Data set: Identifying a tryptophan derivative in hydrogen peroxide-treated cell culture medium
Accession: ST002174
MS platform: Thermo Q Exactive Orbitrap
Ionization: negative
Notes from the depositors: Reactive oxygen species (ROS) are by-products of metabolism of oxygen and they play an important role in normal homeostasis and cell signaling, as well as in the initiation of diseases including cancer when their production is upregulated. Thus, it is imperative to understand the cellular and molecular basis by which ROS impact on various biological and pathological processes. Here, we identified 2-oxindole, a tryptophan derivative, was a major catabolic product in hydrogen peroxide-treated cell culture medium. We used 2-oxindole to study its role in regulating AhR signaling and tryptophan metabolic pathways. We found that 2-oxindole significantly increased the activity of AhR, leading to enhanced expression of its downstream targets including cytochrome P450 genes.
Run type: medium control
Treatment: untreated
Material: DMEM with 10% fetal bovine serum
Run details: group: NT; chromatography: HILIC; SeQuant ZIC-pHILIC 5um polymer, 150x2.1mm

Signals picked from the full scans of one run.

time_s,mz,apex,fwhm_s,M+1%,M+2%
183,329.2336,4.0e4,13,-,-
183,201.0969,3.3e4,21,-,-
183,99.0441,2.8e4,24,-,-
185,556.3271,1.8e5,22,37,-
185,221.0815,1.4e5,10,-,-
185,223.1812,1.1e5,13,-,-
185,584.3589,1.1e5,24,40,-
185,173.0243,8.6e4,10,-,-
185,91.0389,6.0e4,27,-,-
185,201.1127,4.3e4,24,-,-
185,185.1110,4.0e4,14,-,-
185,199.1333,3.9e4,18,-,-
186,542.3482,3.0e4,13,-,-
187,132.0304,5.3e4,36,-,-
187,211.0814,2.6e4,14,-,-
189,107.0149,1.4e5,10,-,-
189,101.0346,2.9e4,107,-,-
189,238.1089,2.8e4,19,-,-
189,136.0142,2.5e4,8,-,-
191,182.0088,2.2e5,12,-,-
191,211.1447,2.2e5,12,-,-
191,353.2338,7.1e4,15,-,-
191,228.0999,4.8e4,24,-,-
191,217.0726,3.9e4,47,-,-
191,141.0911,3.7e4,18,-,-
191,96.0192,3.6e4,46,-,-
191,206.1042,3.5e4,18,-,-
191,85.9985,3.2e4,15,-,-
191,235.0735,3.2e4,14,-,-
191,185.0654,3.1e4,13,-,-
191,132.0288,3.0e4,39,-,-
191,132.0832,2.9e4,22,-,-
191,192.0521,2.8e4,13,-,-
191,208.0623,2.7e4,10,-,-
191,156.0306,2.6e4,25,-,-
191,125.0458,2.6e4,23,-,-
191,145.0191,2.5e4,7,-,-
191,165.0548,2.3e4,8,-,-
192,306.1220,9.3e4,17,-,-
192,267.1000,5.9e4,15,-,-
192,110.0712,5.7e4,36,-,-
192,296.1266,5.5e4,10,-,-
192,125.0539,5.3e4,18,-,-
192,119.0478,5.3e4,21,-,-
192,176.0457,5.2e4,49,-,-
192,254.1046,5.1e4,21,-,-
192,245.1154,5.1e4,31,-,-
192,198.0701,4.9e4,8,-,-
192,241.1204,4.9e4,37,-,-
192,203.0680,4.7e4,40,-,-
192,144.0432,4.6e4,20,-,-
192,230.0680,4.6e4,24,-,-
192,294.1112,4.5e4,15,-,-
192,186.0414,4.5e4,25,-,-
192,153.0772,4.4e4,28,-,-
192,185.0699,4.3e4,38,-,-
192,135.0190,4.2e4,25,-,-
192,195.0670,4.2e4,26,-,-
192,146.0480,4.1e4,20,-,-
192,109.0602,4.0e4,33,-,-
192,183.0517,3.9e4,35,-,-
192,244.0951,3.9e4,37,-,-
192,271.1314,3.8e4,11,-,-
192,108.0466,3.7e4,26,-,-
192,186.0666,3.6e4,21,-,-
192,150.0493,3.6e4,52,-,-
192,190.0615,3.5e4,27,-,-
192,244.0838,3.5e4,48,-,-
192,263.1051,3.4e4,16,-,-
192,232.1201,3.4e4,57,-,-
192,205.0919,3.3e4,18,-,-
192,248.1152,3.1e4,13,-,-
192,147.0747,3.1e4,42,-,-
192,293.1271,3.1e4,13,-,-
192,144.0193,2.9e4,21,-,-
192,209.0575,2.9e4,10,-,-
192,224.0686,2.8e4,19,-,-
192,265.1207,2.8e4,10,-,-
192,273.1106,2.7e4,11,-,-
192,258.0997,2.6e4,24,-,-
192,189.0411,2.6e4,15,-,-
193,448.3077,7.2e4,13,-,-
193,203.0761,4.0e4,36,-,-
193,221.1040,3.0e4,29,-,-
193,226.1810,3.0e4,10,-,-
193,96.0318,2.8e4,24,-,-
193,162.0857,2.8e4,16,-,-
193,292.1318,2.7e4,19,-,-
193,256.1203,2.6e4,13,-,-
195,185.1176,5.6e4,21,-,-
195,277.1558,4.1e4,8,-,-
195,227.1290,3.5e4,13,-,-
196,903.9706,3.2e4,12,-,-
197,159.1017,5.2e4,18,-,-
197,245.1391,2.6e4,8,-,-
198,243.1712,6.5e4,7,-,-
198,225.0072,5.6e4,8,-,-
198,199.1264,4.3e4,12,-,-
198,97.0648,4.1e4,7,-,-
198,213.1128,4.0e4,11,-,-
198,188.0652,2.8e4,9,-,-
198,154.9415,2.5e4,12,-,-
200,228.1601,9.2e4,7,-,-
200,182.0927,6.2e4,9,-,-
200,903.4675,4.5e4,11,-,-
200,279.0333,4.4e4,18,-,-
200,958.5224,4.0e4,20,91,-
200,946.0169,3.6e4,11,-,-
200,151.0391,2.6e4,12,-,-
201,227.0710,1.1e5,12,-,-
201,171.1018,1.1e5,20,-,-
201,145.0860,1.1e5,7,-,-
201,185.0270,7.7e4,8,-,-
201,127.0753,3.1e4,13,-,-
203,182.0450,2.1e5,7,-,-
203,237.1242,1.3e5,20,-,-
203,157.0860,9.4e4,14,-,-
203,183.1019,4.8e4,13,-,-
203,154.0864,4.2e4,24,-,-
203,196.0245,4.0e4,7,-,-
203,169.0861,3.3e4,17,-,-
203,138.0550,2.8e4,7,-,-
205,202.1077,1.2e5,6,-,-
205,237.1341,1.1e5,6,-,-
205,129.0285,1.1e5,10,-,-
205,236.0926,8.7e4,9,-,-
206,169.0974,1.2e5,57,-,-
206,155.0704,7.0e4,21,-,-
206,122.0236,2.7e4,15,-,-
206,140.0707,2.7e4,24,-,-
207,112.9185,9.4e4,19,-,-
207,116.0342,2.6e4,33,-,-
209,199.0064,4.5e4,23,-,-
209,105.9806,3.7e4,20,-,-
209,905.0665,3.3e4,26,-,-
209,157.1322,2.4e4,27,-,-
209,133.8880,2.4e4,10,-,-
210,113.0496,2.2e5,9,-,-
210,90.9703,2.0e5,27,-,-
210,112.9192,1.8e5,4,-,-
210,116.9274,4.7e4,46,-,-
210,94.9919,4.5e4,46,-,-
210,139.9745,4.1e4,31,-,-
210,178.0225,3.7e4,12,-,-
210,357.0621,3.5e4,9,-,-
210,117.0546,3.3e4,19,-,-
211,135.0441,1.6e5,25,-,-
211,226.9781,1.4e5,11,-,-
211,88.0393,4.0e4,51,-,-
211,116.0706,3.5e4,59,-,-
211,208.0623,2.9e4,16,-,-
211,281.1157,2.8e4,13,-,-
213,213.9633,2.0e5,13,-,-
213,80.0107,9.5e4,105,-,-
213,156.9421,3.8e4,36,-,-
213,164.0344,3.7e4,22,-,-
213,112.6549,3.3e4,12,-,-
213,113.3150,3.2e4,9,-,-
214,74.9927,3.9e4,34,-,-
214,140.9646,3.3e4,13,-,-
214,229.9359,3.2e4,5,-,-
214,222.9146,3.0e4,12,-,-
214,461.7740,3.0e4,28,-,-
214,193.1075,3.0e4,12,-,-
214,107.9330,2.9e4,29,-,-
214,248.9731,2.3e4,10,-,-
215,137.0233,8.2e4,18,-,-
215,166.9565,6.2e4,205,-,-
215,141.9227,3.3e4,35,-,-
215,173.9566,3.2e4,45,-,-
215,146.9649,3.0e4,31,-,-
215,134.8651,2.9e4,29,-,-
215,628.5206,2.8e4,26,-,-
215,311.1691,2.6e4,8,-,-
217,69.0049,1.2e5,10,-,-
217,220.0335,4.0e4,13,-,-
217,353.5472,3.0e4,17,-,-
217,242.1158,2.7e4,16,-,-
217,178.0978,2.6e4,9,-,-
218,106.0195,1.5e5,8,-,-
218,202.0286,1.1e5,16,-,-
218,188.0346,6.8e4,20,-,-
218,272.0188,3.0e4,32,-,-
218,230.0680,2.9e4,78,-,-
218,235.1701,2.6e4,22,-,-
219,131.0703,8.9e4,30,-,-
219,91.0388,6.6e4,22,-,-
219,213.0552,4.8e4,19,-,-
219,240.8993,3.6e4,13,-,-
219,219.0995,2.9e4,21,-,-
219,138.0186,2.7e4,17,-,-
219,226.2700,2.3e4,27,-,-
221,120.0569,4.9e4,12,-,-
221,98.9657,2.7e4,31,-,-
222,151.0391,3.8e4,13,-,-
222,160.0429,2.8e4,38,-,-
223,93.0179,9.1e4,23,-,-
223,120.6340,3.4e4,18,-,-
223,85.9985,3.3e4,35,-,-
225,105.9805,3.9e4,22,-,-
